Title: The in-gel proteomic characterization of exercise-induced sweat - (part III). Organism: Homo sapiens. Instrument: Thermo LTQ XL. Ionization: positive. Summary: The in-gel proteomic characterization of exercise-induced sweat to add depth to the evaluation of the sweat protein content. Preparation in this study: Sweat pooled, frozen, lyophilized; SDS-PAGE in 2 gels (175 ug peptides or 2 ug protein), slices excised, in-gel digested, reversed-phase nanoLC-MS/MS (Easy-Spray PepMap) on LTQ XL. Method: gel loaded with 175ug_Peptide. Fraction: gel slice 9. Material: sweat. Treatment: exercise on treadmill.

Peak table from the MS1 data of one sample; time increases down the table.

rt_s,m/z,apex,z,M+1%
1787,425.240,2.2e3,-,-
1787,350.876,1.7e3,-,-
1787,496.276,1.7e3,-,-
1789,810.473,8.5e3,1,33
1789,713.420,7.9e3,-,-
1789,352.188,2.9e3,-,-
1789,565.259,2.5e3,-,-
1792,423.224,6.3e3,-,-
1792,388.256,1.7e3,-,-
1792,417.034,1.6e3,-,-
1799,958.438,3.6e3,-,-
1799,358.067,1.3e3,-,-
1802,685.389,1.5e3,-,-
1811,415.183,8.2e3,-,-
1811,715.326,7.5e3,-,-
1811,530.209,7.4e3,-,-
1811,501.267,7.2e3,-,-
1811,741.377,7.2e3,2,95
1811,752.870,6.8e3,-,-
1811,471.257,6.6e3,-,-
1811,355.198,6.0e3,-,-
1811,427.183,5.9e3,-,-
1811,742.365,5.4e3,-,-
1811,760.351,5.2e3,-,-
1811,673.844,5.1e3,2,63
1811,941.494,5.0e3,-,-
1811,658.305,4.6e3,-,-
1811,749.360,4.6e3,2,108
1811,355.162,4.3e3,-,-
1811,397.209,4.0e3,-,-
1811,1070.539,3.6e3,-,-
1811,742.866,2.4e3,-,-
1811,354.178,2.0e3,-,-
1820,858.421,1.7e3,-,-
1829,738.079,3.9e3,-,-
1829,419.995,2.3e3,-,-
1839,371.102,2.8e3,-,-
1842,706.107,2.1e3,-,-
1843,661.341,3.0e3,-,-
1845,353.146,3.7e3,-,-
1846,682.109,1.8e3,-,-
1849,682.874,2.3e3,-,-
1851,413.267,1.8e3,-,-
1852,659.373,3.1e3,-,-
1854,1021.397,2.7e3,-,-
1858,409.293,4.1e3,-,-
1861,427.303,6.9e3,-,-
1861,588.335,4.8e3,-,-
1861,383.230,3.3e3,-,-
1861,430.088,3.3e3,-,-
1861,706.086,2.7e3,-,-
1861,736.030,2.4e3,-,-
1870,782.441,4.9e3,-,-
1879,655.294,9.0e3,-,-
1879,457.230,9.0e3,-,-
1879,629.315,8.7e3,-,-
1879,1215.481,7.8e3,-,-
1879,723.228,7.4e3,-,-
1879,415.219,7.3e3,-,-
1879,469.193,7.2e3,-,-
1879,673.305,6.2e3,-,-
1879,600.260,5.8e3,-,-
1879,745.209,5.4e3,-,-
1879,747.035,4.7e3,-,-
1879,501.267,4.7e3,-,-
1879,397.208,4.5e3,-,-
1879,526.251,3.6e3,-,-
1879,581.788,3.5e3,-,-
1879,369.214,2.5e3,-,-
1879,395.193,1.7e3,-,-
1888,471.075,3.0e3,-,-
1888,503.108,2.8e3,-,-
1888,1200.516,2.4e3,-,-
1906,706.107,3.5e3,-,-
1906,411.996,2.0e3,-,-
1933,882.437,6.1e3,-,-
1933,500.356,4.5e3,-,-
1937,700.327,2.0e3,-,-
1941,1143.570,6.3e3,-,-
1954,488.226,3.7e3,-,-
1954,516.220,3.3e3,-,-
1954,411.224,1.7e3,-,-
1958,1521.952,2.7e3,-,-
1959,427.183,2.6e3,-,-
1959,419.995,2.4e3,-,-
1960,936.443,3.4e3,3,148
1960,635.351,3.3e3,-,-
1960,550.298,2.6e3,-,-
1962,418.278,8.0e3,-,-
1962,372.167,4.3e3,-,-
1962,1016.528,3.4e3,-,-
1964,401.251,8.0e3,-,-
1964,473.283,6.1e3,-,-
1964,650.362,6.0e3,-,-
1964,1082.489,3.2e3,1,79
1966,564.314,7.2e3,-,-
1966,988.511,5.5e3,-,-
1966,367.173,4.7e3,-,-
1966,545.015,4.5e3,-,-
1966,1010.493,4.5e3,-,-
1966,516.221,1.9e3,-,-
1978,571.309,7.8e3,-,-
1978,529.298,7.8e3,-,-
1978,415.219,6.9e3,-,-
1978,765.390,5.6e3,-,-
1978,579.325,4.8e3,-,-
1987,697.327,6.0e3,-,-
1997,500.355,5.0e3,-,-
1997,682.876,2.7e3,-,-
1997,430.230,2.6e3,-,-
2024,389.182,7.4e3,-,-
2034,370.882,3.0e3,-,-
2040,933.502,6.5e3,-,-
2046,700.326,3.1e3,-,-
2055,360.028,5.9e3,-,-
2101,541.299,8.0e3,-,-
2138,1587.812,6.1e3,1,118
2147,862.415,2.8e3,-,-
2156,1252.584,7.9e3,-,-
2184,448.908,2.0e3,-,-
2193,358.980,2.7e3,-,-
2202,981.962,8.1e3,2,118
2212,474.956,3.1e3,-,-
2230,440.990,5.0e3,-,-
2247,903.436,9.1e3,-,-
2247,422.980,5.2e3,-,-
2247,396.931,3.4e3,-,-
2247,447.033,2.5e3,-,-
2257,488.250,5.4e3,-,-
2257,351.020,5.1e3,-,-
2257,575.283,4.2e3,-,-
2257,1204.246,3.9e3,3,181
2266,1697.808,5.5e3,-,-
2266,1069.528,4.0e3,-,-
2275,553.964,5.0e3,-,-
2275,420.984,4.6e3,-,-
2275,476.994,4.1e3,-,-
2275,508.961,3.4e3,-,-
2275,361.018,3.4e3,-,-
2275,363.014,3.2e3,-,-
2275,682.878,2.7e3,-,-
2293,376.990,4.6e3,-,-
2293,358.992,4.3e3,-,-
2293,462.972,2.1e3,-,-
2302,357.067,4.2e3,-,-
2302,358.980,3.6e3,-,-
2311,458.984,6.8e3,-,-
2311,378.986,2.9e3,-,-
2311,372.969,2.5e3,-,-
2321,354.984,5.1e3,-,-
2339,763.483,8.6e3,-,-
2339,461.022,5.0e3,-,-
2339,543.277,3.7e3,-,-
2339,452.978,3.5e3,-,-
2339,474.956,3.1e3,-,-
2339,1521.884,3.0e3,-,-
2349,551.294,8.4e3,-,-
2349,996.497,7.9e3,-,-
2349,443.011,6.9e3,-,-
2349,412.292,5.3e3,-,-
2349,480.008,4.9e3,-,-
2349,525.376,3.8e3,-,-
2358,626.423,7.9e3,-,-
2358,509.056,2.6e3,-,-
2377,1017.044,9.0e3,-,-
2377,1002.511,7.7e3,-,-
2377,1009.532,6.4e3,-,-
2386,366.140,8.2e3,-,-
2386,449.029,4.7e3,-,-
2386,1017.545,4.4e3,-,-
2395,1189.913,3.2e3,-,-
2424,608.412,3.1e3,-,-
2433,441.162,8.0e3,-,-
2433,571.272,7.5e3,-,-
2433,710.847,7.3e3,-,-
2433,719.359,6.8e3,-,-
2433,543.277,4.5e3,-,-
2433,582.794,4.4e3,-,-
2433,488.250,3.1e3,-,-
2442,711.321,8.2e3,-,-
2442,824.406,8.1e3,-,-
2442,1666.785,8.1e3,1,84
2442,1165.576,8.0e3,-,-
2442,639.837,7.4e3,-,-
2442,833.895,7.3e3,-,-
2442,514.342,7.2e3,-,-
2442,966.516,7.2e3,-,-
2442,450.209,7.0e3,-,-
2442,360.159,6.7e3,-,-
2442,840.473,6.2e3,-,-
2442,801.490,5.9e3,-,-
2442,781.338,5.7e3,-,-
2442,562.335,5.4e3,-,-
2442,1114.925,5.1e3,-,-
2442,419.277,4.5e3,-,-
2442,1521.843,3.3e3,-,-
2452,1016.542,4.9e3,-,-
2471,1194.917,2.7e3,-,-
2471,374.964,2.0e3,-,-
2480,1201.645,9.0e3,2,96
